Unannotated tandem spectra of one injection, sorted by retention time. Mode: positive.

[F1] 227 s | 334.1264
strong (>30%): 334.127
medium (5-30%): 195.085 221.978 255.231 289.068 295.189 319.128 330.090
weak (<5%): 196.089 201.107 290.884 302.064 316.079 316.117

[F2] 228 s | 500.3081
strong (>30%): 133.081 193.045 194.112 283.907 284.892 304.062 305.066 309.150 315.066 334.250 416.181 428.856 443.869 445.869

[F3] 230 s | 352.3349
strong (>30%): 311.311 329.322 352.339
medium (5-30%): 127.088 241.231 309.295 312.315 330.325
weak (<5%): 213.200 259.242 283.278 331.323

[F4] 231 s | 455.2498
strong (>30%): 144.098 155.064 159.964 243.048 246.978 261.132 270.882 272.892 279.880 310.159 317.138 322.953 340.242 358.251

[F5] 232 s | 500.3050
strong (>30%): 133.081 155.063 175.091 177.108 199.092 203.948 225.040 228.028 261.070 261.130 263.050 428.857 455.248 456.252

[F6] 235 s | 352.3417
strong (>30%): 172.858 192.100 227.196 318.941
medium (5-30%): 113.073 125.089 169.013 190.083 220.073 222.950 226.046 236.896 280.135 297.058

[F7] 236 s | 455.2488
strong (>30%): 133.080 155.066 175.092 177.107 217.105 243.118 310.069 310.157 366.889
medium (5-30%): 117.051 172.127 173.076 195.117 287.005

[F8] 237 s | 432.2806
strong (>30%): 133.081 177.107
medium (5-30%): 131.065 134.084 178.112 195.118 231.058
weak (<5%): 283.173

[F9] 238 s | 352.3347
strong (>30%): 121.059 167.069 177.065 207.032 208.980 221.079 226.046 227.194 233.778 280.132 304.926 309.071 309.151 336.082

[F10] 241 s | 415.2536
strong (>30%): 133.081 344.992
medium (5-30%): 134.084 177.106 180.016 187.033 216.007 267.111 281.204 295.191 299.213 305.092 309.881 329.061

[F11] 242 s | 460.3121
strong (>30%): 133.080 212.044 364.892
medium (5-30%): 131.065 134.083 177.107 184.013 187.143 205.047 215.973 269.099 282.209 311.166 362.283

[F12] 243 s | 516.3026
strong (>30%): 133.080 155.066 173.076 177.107 217.104 219.117 225.040 305.156
medium (5-30%): 137.054 195.118 211.137 221.134 261.129 277.977

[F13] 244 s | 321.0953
strong (>30%): 141.049 189.014 201.050 229.045 279.091
medium (5-30%): 153.049 163.034 195.060 203.034 205.044 219.066 233.074 271.059 274.914

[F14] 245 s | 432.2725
strong (>30%): 415.254
medium (5-30%): 177.107 221.134 265.161 371.226 416.257

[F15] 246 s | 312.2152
strong (>30%): 139.070 166.082 210.076 256.260 261.216 276.893 294.203 312.215
medium (5-30%): 142.082 144.097 164.102 164.867 168.097 290.905

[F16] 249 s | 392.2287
strong (>30%): 149.018
medium (5-30%): 121.026 155.982 182.081 201.017 207.062 236.147 237.897 238.114 307.135 309.148 311.164 329.178 392.229

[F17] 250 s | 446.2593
strong (>30%): 154.996 155.029 172.129 219.027 226.069 240.060 244.060 265.067 273.070 275.051 305.062 364.893 382.902 400.913

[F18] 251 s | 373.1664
strong (>30%): 214.098 225.040 226.048 232.108 304.924 318.941
medium (5-30%): 135.075 201.016 203.067 214.117 231.056 261.018 295.196 336.859

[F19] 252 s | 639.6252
strong (>30%): 639.631
medium (5-30%): 311.311 329.321 507.319
weak (<5%): 194.110 327.161 330.325 371.314 387.315 508.320 552.781 605.430 606.429 608.430

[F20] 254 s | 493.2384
strong (>30%): 223.055 265.068 275.050 286.101 287.107 293.064 304.094 305.102 310.157 311.166 403.102 419.099 442.873 443.871

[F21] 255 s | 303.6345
strong (>30%): 113.054 158.113 170.022 202.045 226.870 227.196 230.077 238.177 241.046 242.244 247.199 258.074 262.023 284.293

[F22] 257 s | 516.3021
strong (>30%): 133.080 155.065 177.107 199.092 243.120 261.131 305.157
medium (5-30%): 131.065 173.076 175.092 217.104 239.145 287.147 499.276

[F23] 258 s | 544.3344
strong (>30%): 133.080 155.065 175.091 177.107 199.091 261.130 287.147 305.161 306.159 433.107 456.889 499.278 544.336
medium (5-30%): 239.146

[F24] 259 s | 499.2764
strong (>30%): 125.054 133.080 155.065 173.075 175.092 177.107 243.119 442.872
medium (5-30%): 111.038 131.065 151.092 199.092 287.147 331.175

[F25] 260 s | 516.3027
strong (>30%): 133.080 155.065 173.076 175.092 177.108 195.118 199.092 243.119 287.146 305.157 499.276
medium (5-30%): 151.091 239.145 261.131

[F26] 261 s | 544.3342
strong (>30%): 133.081 151.090 155.065 173.075 175.092 177.107 195.118 199.091 287.147 499.278
medium (5-30%): 194.110 243.120 261.129 305.158

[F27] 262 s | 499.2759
strong (>30%): 133.080 497.236
medium (5-30%): 155.065 177.107 221.136 442.871 443.872
weak (<5%): 287.146

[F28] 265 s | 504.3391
strong (>30%): 133.080 164.917 169.998 177.107 194.113 210.126 258.071 268.296 323.226 344.132 369.840 382.955 389.135 456.884

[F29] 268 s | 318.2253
strong (>30%): 131.080 145.096 159.111 165.086 169.096 173.126 191.139 233.150 256.262
medium (5-30%): 121.059 151.070 157.097 197.128 215.139

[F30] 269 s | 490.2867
strong (>30%): 133.079 177.105 226.063 227.058 230.092 232.108 236.147 254.092 261.074 286.099 316.136 407.169 442.872 456.884

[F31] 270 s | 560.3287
strong (>30%): 133.080 155.065 177.107 199.092 261.131 287.146 305.158
medium (5-30%): 173.076 217.103 221.134 239.145 243.120 262.134 543.303

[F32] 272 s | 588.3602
strong (>30%): 133.081 155.065 173.076 175.091 177.108 199.092 239.146 243.120 261.130 287.146 305.158 543.302 544.305 588.358

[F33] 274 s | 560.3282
strong (>30%): 133.080 155.065 173.076 177.107 195.118 239.145 243.119 287.147 305.157 543.302
medium (5-30%): 175.092 199.092 261.130 331.174

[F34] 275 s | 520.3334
strong (>30%): 133.080 177.107
medium (5-30%): 134.084 175.092 178.111 221.134 503.307

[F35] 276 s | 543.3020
strong (>30%): 541.263
medium (5-30%): 133.080 177.108 221.134 239.148 283.169 456.888
weak (<5%): 223.055 452.330

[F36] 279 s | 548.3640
strong (>30%): 133.080 172.128 177.108 187.977 193.042 214.099 225.040 232.109 265.065 286.084 290.072 372.076 439.114 501.186

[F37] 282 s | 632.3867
strong (>30%): 133.080 155.065 177.107 243.119 287.147 587.327 632.388
medium (5-30%): 175.091 195.118 199.093 219.118 239.146 261.131 305.156

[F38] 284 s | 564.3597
strong (>30%): 133.080 177.107
medium (5-30%): 134.084 175.092 178.111 221.134
weak (<5%): 131.065 547.333

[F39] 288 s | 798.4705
strong (>30%): 133.080 177.108 199.092 243.119 287.147 331.174
medium (5-30%): 155.065 175.092 195.118 201.107 239.145 244.122 288.150 375.200

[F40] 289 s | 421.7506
strong (>30%): 133.043 149.019 199.093 239.147 243.120 260.085 280.097 291.109 295.193 307.078 309.119 339.196 389.080 419.145

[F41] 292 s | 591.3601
strong (>30%): 133.080 177.107
medium (5-30%): 139.072 173.130 175.093 178.110 194.111 221.135 225.040 227.057 285.140 286.146 470.344 502.839

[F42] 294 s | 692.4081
strong (>30%): 133.080 155.065 177.107 287.146
medium (5-30%): 173.076 175.091 199.092 221.134 239.146 243.119 261.130 305.158 331.173 675.381

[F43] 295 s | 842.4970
strong (>30%): 133.080 177.107 199.092 243.119 287.146 331.173
medium (5-30%): 155.065 195.118 201.107 239.145 244.123 269.134 283.171 375.202

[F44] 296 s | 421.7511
strong (>30%): 133.080 177.107 194.111 225.040 243.121 259.090 279.112 283.174 295.192 323.102 327.200 354.871 357.208 419.161

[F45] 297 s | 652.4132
strong (>30%): 133.080 177.107
medium (5-30%): 134.083 175.091 178.111 221.134 265.162
weak (<5%): 131.065 219.118 309.189 635.387

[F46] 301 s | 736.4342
strong (>30%): 133.080 155.065 177.107 287.147
medium (5-30%): 173.076 175.092 199.092 221.134 239.146 243.119 261.130 305.157 331.174 349.184

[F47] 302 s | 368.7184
strong (>30%): 122.059 133.081 155.065 155.102 172.128 173.076 175.092 177.108 179.102 318.940
medium (5-30%): 144.072 166.086 199.091 304.925

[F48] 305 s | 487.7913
strong (>30%): 133.081 155.065 177.107 195.118 199.092 221.135 239.146 243.119 283.173 287.147 327.200 331.174 371.227
medium (5-30%): 375.202

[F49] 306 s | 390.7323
strong (>30%): 133.081 149.018 155.065 166.086 177.107 219.118 239.146
medium (5-30%): 122.059 129.049 144.072 173.076 175.092 261.131 305.157

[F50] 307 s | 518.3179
strong (>30%): 133.080 177.108 195.118 199.092 239.146 243.120 283.173 287.147 327.200 331.174 371.227 375.201 501.292 501.793

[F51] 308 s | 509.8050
strong (>30%): 133.080 177.107 195.118 199.092 221.134 239.146 243.120 283.173 287.147 327.200 331.174 371.227 375.201
medium (5-30%): 155.065

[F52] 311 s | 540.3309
strong (>30%): 133.080 177.107 195.118 199.092 239.146 243.120 283.173 287.147 327.200 331.174 371.227 415.254 523.305 523.807

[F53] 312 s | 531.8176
strong (>30%): 133.080 177.107 195.118 199.092 221.134 239.145 243.119 283.173 287.147 327.200 331.173 371.227
medium (5-30%): 375.200 415.253

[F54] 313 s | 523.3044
strong (>30%): 133.080 175.092 177.108 195.118 239.145 243.120 283.173 287.146 327.200 371.226
medium (5-30%): 219.119 221.135 331.174 375.201

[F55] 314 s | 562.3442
strong (>30%): 133.080 177.107 195.118 199.092 221.135 239.146 243.119 283.173 287.147 327.200 331.174 371.227 415.254 545.318

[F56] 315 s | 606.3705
strong (>30%): 133.080 177.107 195.118 221.135 239.145 243.120 283.173 287.147 327.200 331.174 371.227 375.201 415.254
medium (5-30%): 589.345

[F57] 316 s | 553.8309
strong (>30%): 133.080 177.107 195.119 239.146 243.119 283.173 287.146 327.200 331.173 371.226 415.253
medium (5-30%): 199.092 221.135 375.200

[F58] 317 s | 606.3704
strong (>30%): 133.080 177.107 195.118 221.134 239.145 243.119 283.173 287.147 327.200 331.173 371.226 375.200 589.344
medium (5-30%): 415.253

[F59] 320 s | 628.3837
strong (>30%): 133.080 177.107 195.118 221.135 239.145 243.119 283.173 287.147 327.200 331.174 371.227 375.201 415.253 611.358

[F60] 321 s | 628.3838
strong (>30%): 133.080 177.107 195.118 221.134 239.145 243.119 283.173 287.146 327.200 331.173 371.227 375.200 415.253 611.357

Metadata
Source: Aspergillus fumigatus
MS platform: impact II
Medium: AF6
Strain: CBS144.89
Title: Aspergillus fumigatus CBS144.89 in different media
Tags: Aspergillus fumigatus, Aspergillus, Aspergillus nidulans FGSC A4
